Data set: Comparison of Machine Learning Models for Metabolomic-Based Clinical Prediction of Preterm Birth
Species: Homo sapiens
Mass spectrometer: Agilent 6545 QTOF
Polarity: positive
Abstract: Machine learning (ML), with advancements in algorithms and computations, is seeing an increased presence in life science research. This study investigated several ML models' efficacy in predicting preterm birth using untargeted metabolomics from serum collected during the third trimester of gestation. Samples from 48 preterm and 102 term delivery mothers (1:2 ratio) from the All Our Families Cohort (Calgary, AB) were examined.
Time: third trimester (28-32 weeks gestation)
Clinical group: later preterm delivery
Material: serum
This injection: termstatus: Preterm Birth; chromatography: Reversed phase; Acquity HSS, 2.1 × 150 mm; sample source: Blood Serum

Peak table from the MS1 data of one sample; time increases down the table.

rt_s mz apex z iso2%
863 124.964 3.2e2 - -
864 388.210 2.7e2 - -
865 436.340 3.9e2 - -
865 413.265 5.1e2 - -
866 366.137 3.3e2 - -
866 323.884 3.8e2 - -
866 91.008 3.0e2 - -
867 379.916 3.1e2 - -
868 64.016 2.5e2 - -
868 313.234 2.6e2 - -
869 393.296 9.8e2 - -
870 967.063 2.3e2 - -
871 366.137 3.1e2 - -
873 64.016 2.4e2 - -
874 585.269 1.1e3 1 -
876 127.972 2.8e2 - -
877 64.016 3.0e2 - -
877 388.210 5.0e2 - -
877 101.071 3.6e2 - -
878 215.888 2.4e2 - -
878 100.112 3.0e2 - -
880 619.489 3.9e2 - -
880 115.942 3.7e2 - -
881 287.906 3.7e2 - -
882 294.939 2.5e2 - -
883 128.963 1.2e3 - -
883 244.885 7.9e2 - -
883 187.983 7.7e2 - -
883 119.956 2.8e2 - -
883 288.903 3.0e2 - -
883 252.973 5.3e2 - -
883 77.940 3.6e2 - -
884 118.086 4.9e2 - -
884 99.512 4.2e2 - -
884 453.783 3.9e2 - -
884 241.889 3.2e2 - -
884 162.945 1.3e3 - -
884 494.810 4.3e2 - -
884 205.968 7.7e2 - -
885 84.946 1.5e3 - -
885 71.990 6.8e2 - -
885 93.503 4.8e2 - -
885 87.936 1.3e3 - -
885 112.018 6.9e2 - -
885 147.952 6.7e2 - -
885 79.997 4.3e2 - -
885 190.978 3.1e2 - -
885 92.006 1.1e3 - -
885 57.934 9.7e2 - -
885 75.945 7.6e2 - -
885 86.941 7.0e2 - -
885 116.972 5.9e2 - -
885 165.991 5.2e2 - -
885 59.930 4.6e2 - -
885 215.889 4.3e2 - -
886 117.959 1.3e3 - -
886 138.980 1.3e3 - -
886 113.947 7.4e2 - -
886 74.938 5.2e2 - -
886 71.492 5.1e2 - -
886 158.154 2.9e2 - -
886 188.978 1.2e3 - -
886 97.953 4.6e2 - -
886 302.896 3.6e2 - -
887 125.972 6.6e2 - -
887 70.495 6.4e2 - -
887 78.999 1.1e3 - -
887 100.076 7.8e2 - -
887 102.954 7.3e2 - -
887 83.996 4.3e2 - -
887 294.938 3.2e2 - -
887 395.217 2.2e2 - -
888 415.210 4.5e2 - -
888 655.423 2.5e2 - -
889 281.247 6.1e2 - -
889 163.075 4.7e2 - -
889 296.294 3.4e2 - -
889 430.912 2.6e2 - -
890 423.250 3.3e2 - -
892 876.798 4.2e2 1 -
893 317.267 3.5e2 - -
895 653.427 6.2e2 1 -
895 412.320 2.6e2 - -
896 619.489 3.4e2 - -
897 395.218 4.0e2 - -
900 141.958 4.9e2 - -
900 430.913 3.5e2 - -
901 380.208 3.9e2 - -
904 294.938 3.8e2 - -
906 118.123 3.9e2 - -
908 430.911 4.0e2 - -
910 294.938 3.1e2 - -
912 925.014 2.7e2 - -
917 430.912 3.1e2 - -
922 143.033 3.0e2 - -
926 294.938 3.1e2 - -
928 967.063 2.9e2 - -
929 430.911 3.1e2 - -
930 925.014 2.8e2 - -
934 294.938 2.8e2 - -
